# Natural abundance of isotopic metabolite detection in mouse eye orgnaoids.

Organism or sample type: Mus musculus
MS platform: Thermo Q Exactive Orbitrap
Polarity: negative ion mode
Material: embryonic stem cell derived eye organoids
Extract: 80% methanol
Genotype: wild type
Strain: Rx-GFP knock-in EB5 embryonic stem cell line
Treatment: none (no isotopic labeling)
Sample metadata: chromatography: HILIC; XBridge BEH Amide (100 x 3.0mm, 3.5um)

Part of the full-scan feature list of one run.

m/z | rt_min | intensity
305.0087 | 14.45 | 2.8e5
223.0108 | 14.45 | 2.5e5
645.0184 | 14.45 | 2.5e5
838.0509 | 14.45 | 2.3e5
282.9754 | 14.45 | 1.0e5
221.1044 | 14.45 | 8.7e4
756.0858 | 14.45 | 7.9e4
281.1635 | 14.45 | 7.6e4
691.1906 | 14.45 | 5.2e4
141.0307 | 14.47 | 2.6e5
222.9303 | 14.47 | 1.5e5
304.8771 | 14.47 | 1.1e5
606.9983 | 14.47 | 1.0e5
511.0263 | 14.47 | 9.7e4
658.9777 | 14.47 | 8.8e4
244.1133 | 14.47 | 6.1e4
75.0088 | 14.47 | 6.0e4
616.4999 | 14.50 | 3.6e5
140.9986 | 14.50 | 3.4e5
142.0224 | 14.50 | 3.0e5
141.0402 | 14.50 | 1.8e5
594.9623 | 14.50 | 1.2e5
141.0449 | 14.50 | 1.1e5
94.9258 | 14.50 | 1.1e5
636.0463 | 14.50 | 1.1e5
833.9893 | 14.50 | 9.9e4
142.0506 | 14.50 | 8.6e4
142.0650 | 14.50 | 7.8e4
129.9305 | 14.50 | 6.8e4
122.0223 | 14.53 | 7.0e5
822.0111 | 14.53 | 4.1e5
493.9932 | 14.53 | 2.3e5
82.0033 | 14.53 | 2.0e5
880.0542 | 14.53 | 2.0e5
729.9797 | 14.53 | 1.4e5
223.0053 | 14.53 | 1.2e5
538.0177 | 14.53 | 9.5e4
201.0381 | 14.53 | 8.5e4
209.9995 | 14.53 | 8.1e4
141.0511 | 14.53 | 7.7e4
